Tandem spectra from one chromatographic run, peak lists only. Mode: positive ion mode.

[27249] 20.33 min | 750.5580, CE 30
88.1120 = 100, 89.1154 = 1, 102.1275 = 5

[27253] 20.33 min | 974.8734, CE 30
102.1277 = 100, 104.6366 = 30, 124.4451 = 27, 182.8489 = 25, 289.2323 = 31

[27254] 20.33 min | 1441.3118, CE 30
167.0679 = 88, 228.3060 = 100, 1230.9254 = 99

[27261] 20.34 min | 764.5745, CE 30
88.1120 = 13, 89.1155 = 2, 102.1275 = 100, 103.1309 = 2

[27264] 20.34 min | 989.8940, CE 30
187.2457 = 97, 243.6156 = 94, 260.6104 = 91, 279.4916 = 87, 431.0334 = 89, 444.1138 = 100

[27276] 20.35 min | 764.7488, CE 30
88.1119 = 88, 89.1155 = 3, 102.1275 = 100, 103.1312 = 4

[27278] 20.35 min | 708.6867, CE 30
88.1120 = 93, 102.1274 = 96, 107.7469 = 74, 132.5037 = 70, 309.6582 = 69, 551.3235 = 100

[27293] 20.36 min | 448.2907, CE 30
88.1119 = 100, 100.8779 = 6, 102.1279 = 25, 274.3238 = 7

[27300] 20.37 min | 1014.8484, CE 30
119.0686 = 99, 147.9179 = 94, 147.9769 = 100, 370.1685 = 98, 401.1972 = 99

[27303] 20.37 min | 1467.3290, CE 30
527.5822 = 84, 578.3056 = 88, 1195.5243 = 90, 1448.1941 = 100

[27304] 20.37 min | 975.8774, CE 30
102.1278 = 100, 443.5756 = 58, 820.9875 = 75

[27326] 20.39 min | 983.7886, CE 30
149.1332 = 32, 296.2936 = 30, 310.3119 = 100, 459.8338 = 35, 577.5552 = 66, 756.1840 = 35

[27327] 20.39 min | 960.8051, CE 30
102.1283 = 60, 105.0701 = 45, 119.0862 = 46, 121.1016 = 40, 123.1161 = 38, 131.0864 = 43, 132.0890 = 49, 133.1012 = 54, 135.1174 = 38, 136.1211 = 42, 340.3223 = 100, 603.5423 = 37, 795.4139 = 44, 943.6114 = 35

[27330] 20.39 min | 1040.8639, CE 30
311.8030 = 87, 577.5221 = 88, 999.5288 = 100

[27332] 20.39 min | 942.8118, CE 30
102.1276 = 74, 131.0860 = 21, 184.0734 = 32, 250.8570 = 12, 265.2528 = 13, 277.2174 = 35, 339.2905 = 36, 390.0210 = 13, 603.5359 = 100, 604.5429 = 30, 605.5413 = 18, 629.5206 = 27

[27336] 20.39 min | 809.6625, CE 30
120.2623 = 9, 184.0737 = 13, 193.9729 = 8, 225.5031 = 9, 809.6646 = 100

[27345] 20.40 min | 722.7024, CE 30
88.1123 = 100, 91.9337 = 67, 97.1009 = 100, 111.1168 = 58, 238.0739 = 59, 349.0365 = 62

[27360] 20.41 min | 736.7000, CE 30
88.1119 = 100, 106.4939 = 19, 214.1925 = 20, 615.1835 = 22

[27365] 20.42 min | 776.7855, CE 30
88.1121 = 2, 89.0594 = 1, 95.8624 = 1, 102.1275 = 100, 133.0856 = 2, 302.1076 = 1, 441.8333 = 1, 463.2258 = 1

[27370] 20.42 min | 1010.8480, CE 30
111.1170 = 22, 114.0352 = 9, 275.2969 = 9, 310.3096 = 87, 324.3279 = 18, 589.5591 = 20, 603.5713 = 100

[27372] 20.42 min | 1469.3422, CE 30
176.9074 = 100, 283.9865 = 92, 613.4207 = 82, 641.0915 = 81

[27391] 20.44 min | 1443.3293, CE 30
240.4974 = 100, 1020.0159 = 79, 1121.5385 = 80

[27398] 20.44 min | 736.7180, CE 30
88.1121 = 100, 96.1541 = 25, 635.9164 = 31, 648.5189 = 28

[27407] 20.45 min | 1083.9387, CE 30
121.1013 = 15, 135.1180 = 14, 307.3014 = 51, 310.3113 = 100, 559.7349 = 13, 589.5554 = 38, 945.3166 = 13

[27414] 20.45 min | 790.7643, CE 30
88.1119 = 100, 89.0598 = 2, 95.0850 = 1, 102.1277 = 1, 113.0590 = 1, 133.0864 = 1, 184.0735 = 2, 275.0121 = 1, 282.8181 = 1, 505.4329 = 2

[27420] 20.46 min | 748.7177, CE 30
86.5017 = 74, 92.4234 = 83, 105.6439 = 72, 116.5543 = 79, 184.0758 = 100, 221.5529 = 80

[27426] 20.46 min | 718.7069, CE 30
88.1122 = 95, 102.1282 = 100, 129.1548 = 85, 576.6918 = 78

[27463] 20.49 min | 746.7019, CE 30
81.0699 = 31, 83.0853 = 60, 85.1012 = 31, 88.1126 = 31, 89.0597 = 86, 90.1101 = 31, 95.0854 = 75, 97.1014 = 97, 109.1012 = 37, 111.1170 = 52, 123.1166 = 32, 133.0862 = 100, 184.0729 = 33, 245.0316 = 31, 289.2540 = 47, 307.2636 = 54

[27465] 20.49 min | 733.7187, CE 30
88.1117 = 100, 102.4089 = 98, 108.8391 = 86, 108.9794 = 94, 111.1911 = 75, 133.7045 = 91, 142.7068 = 76, 596.7684 = 82

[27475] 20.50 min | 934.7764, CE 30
102.5251 = 87, 163.2945 = 84, 173.7008 = 100, 323.7245 = 100, 371.0635 = 94, 419.6105 = 91, 486.7559 = 97

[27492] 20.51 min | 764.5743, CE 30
88.1119 = 65, 90.7444 = 2, 102.1275 = 100, 102.5647 = 3, 132.6035 = 3, 144.6622 = 2, 200.3778 = 3, 210.5627 = 3, 345.8336 = 3

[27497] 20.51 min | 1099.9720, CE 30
310.3116 = 52, 559.0045 = 15, 591.5680 = 100

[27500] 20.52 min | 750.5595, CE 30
88.1119 = 100, 101.8392 = 3, 102.1284 = 3, 504.1456 = 3

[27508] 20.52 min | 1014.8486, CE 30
116.5490 = 100, 175.3955 = 85, 244.4296 = 91

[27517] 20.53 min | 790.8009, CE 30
88.1121 = 4, 89.0598 = 1, 101.0317 = 1, 102.1275 = 100, 103.1316 = 2, 184.0744 = 1, 336.1040 = 1

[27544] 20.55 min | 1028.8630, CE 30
126.2174 = 100, 314.4382 = 99

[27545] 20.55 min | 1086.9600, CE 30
137.8279 = 94, 359.2278 = 99, 873.3099 = 100

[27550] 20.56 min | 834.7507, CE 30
88.1121 = 100, 95.0855 = 48, 288.9877 = 47, 450.1829 = 46

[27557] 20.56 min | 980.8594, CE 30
103.1313 = 100, 127.0605 = 23, 330.9701 = 23, 605.6605 = 31, 718.9957 = 25

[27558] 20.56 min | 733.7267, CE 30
79.1036 = 72, 97.1011 = 100, 111.1165 = 66, 149.6024 = 68, 204.4846 = 75, 214.5338 = 73

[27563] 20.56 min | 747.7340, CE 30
100.1691 = 76, 113.7333 = 82, 138.7565 = 100, 143.2307 = 96, 299.0130 = 85, 381.6061 = 73

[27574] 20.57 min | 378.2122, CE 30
62.0014 = 38, 88.1124 = 100, 227.9083 = 43, 355.7765 = 46

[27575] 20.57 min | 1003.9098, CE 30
112.2190 = 100, 398.3488 = 88, 437.2018 = 98, 464.1372 = 86

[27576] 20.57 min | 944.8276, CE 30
102.1275 = 100, 103.1312 = 19, 107.0863 = 7, 109.1016 = 13, 112.0486 = 6, 119.0234 = 6, 135.1173 = 8, 232.1815 = 6, 420.1695 = 7, 631.5393 = 19, 645.5575 = 7

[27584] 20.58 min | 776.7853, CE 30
88.1119 = 100, 89.0598 = 11, 133.0864 = 5, 288.7788 = 5

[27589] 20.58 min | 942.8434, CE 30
102.1275 = 100, 103.1307 = 12, 106.0599 = 2, 135.1166 = 2, 146.0595 = 2, 270.2008 = 2, 497.2581 = 2

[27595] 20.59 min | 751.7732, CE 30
88.1119 = 100, 89.1157 = 13, 154.0803 = 4, 293.9076 = 4, 431.3519 = 5, 633.3317 = 5

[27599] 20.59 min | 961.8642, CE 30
101.0122 = 39, 102.1275 = 97, 109.1013 = 100, 111.1169 = 52, 117.0698 = 52, 118.0731 = 39, 119.0862 = 64, 121.1011 = 51, 123.1173 = 45, 135.1166 = 45, 143.0847 = 42, 151.1488 = 43, 354.3110 = 45, 589.5223 = 47, 590.5230 = 72, 641.5450 = 46, 642.5480 = 52, 647.5156 = 40, 662.5817 = 64, 676.5980 = 58

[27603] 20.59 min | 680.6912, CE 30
83.0856 = 58, 88.1120 = 76, 97.1008 = 100, 116.9025 = 44, 355.4081 = 47, 356.2159 = 43, 390.4803 = 43, 495.2672 = 52, 551.3217 = 52, 677.8272 = 58

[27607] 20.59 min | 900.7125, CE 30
95.0854 = 37, 97.1013 = 17, 105.0707 = 17, 107.0854 = 19, 109.1018 = 18, 109.1282 = 16, 110.1040 = 14, 121.1013 = 24, 122.1039 = 16, 135.1174 = 20, 145.1025 = 15, 163.1487 = 16, 576.5087 = 21, 599.4999 = 23, 600.4926 = 19, 601.5084 = 30, 603.5198 = 19, 605.5306 = 19, 606.5445 = 15, 849.2706 = 16, 900.7085 = 100

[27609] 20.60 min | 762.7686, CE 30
88.1124 = 100, 119.3047 = 63, 252.6218 = 57, 558.4042 = 64

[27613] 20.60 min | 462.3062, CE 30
73.0642 = 14, 88.1118 = 100, 102.1275 = 49, 433.7290 = 12

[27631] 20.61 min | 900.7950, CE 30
95.0856 = 71, 109.1010 = 100, 121.1015 = 87, 209.7949 = 66, 458.6783 = 75

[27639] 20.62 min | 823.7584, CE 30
88.1119 = 49, 95.0856 = 70, 240.8496 = 39, 262.2575 = 49, 449.2732 = 43, 525.4799 = 52, 526.4885 = 63, 562.4872 = 79, 563.4916 = 100, 564.4984 = 93, 565.4988 = 47, 678.5125 = 45

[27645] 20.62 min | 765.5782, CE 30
88.1120 = 20, 102.1276 = 100, 103.1313 = 10, 118.9150 = 6

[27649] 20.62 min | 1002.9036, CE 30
115.1158 = 90, 145.0311 = 100, 192.1664 = 93, 532.2256 = 90

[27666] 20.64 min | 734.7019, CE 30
88.1113 = 64, 92.9453 = 65, 97.1011 = 100, 111.1169 = 93, 226.9167 = 60, 245.8296 = 62, 479.5528 = 57

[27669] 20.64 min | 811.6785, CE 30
95.0856 = 5, 95.9678 = 3, 109.1009 = 4, 110.1135 = 4, 184.0740 = 5, 521.4609 = 9, 523.4684 = 5, 525.4766 = 5, 543.4407 = 7, 550.4935 = 5, 552.4993 = 4, 571.4617 = 4, 811.6801 = 100

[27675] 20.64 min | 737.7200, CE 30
99.0252 = 100, 106.9979 = 88, 135.0283 = 97, 384.4381 = 90, 630.4346 = 99

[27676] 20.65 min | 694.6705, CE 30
83.0855 = 100, 88.1119 = 38, 97.1012 = 92, 98.1043 = 31, 102.1275 = 35, 111.1170 = 50, 193.2155 = 29, 219.8946 = 26, 659.6407 = 30

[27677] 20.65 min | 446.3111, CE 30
88.1118 = 100, 102.1278 = 47, 152.4534 = 18, 204.6453 = 17

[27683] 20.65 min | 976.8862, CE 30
102.1278 = 100, 106.5743 = 69, 191.4361 = 65

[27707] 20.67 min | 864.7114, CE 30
102.1275 = 100, 146.9971 = 8, 199.1496 = 7, 313.2729 = 8, 563.5000 = 15, 577.5204 = 24, 670.1171 = 9, 864.7129 = 97

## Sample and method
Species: Caenorhabditis elegans
Mass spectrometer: Thermo Orbitrap ID-X Tribrid
Study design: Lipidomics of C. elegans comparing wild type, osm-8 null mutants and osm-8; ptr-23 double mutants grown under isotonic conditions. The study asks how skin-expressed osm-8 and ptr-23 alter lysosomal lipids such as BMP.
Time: day 1 adult
Method: positive mode lipidomics, C18
Genotype: wild type
Medium: NGM plates with OP50, 51 mM NaCl
Material: whole worms (day 1 adults)
Study: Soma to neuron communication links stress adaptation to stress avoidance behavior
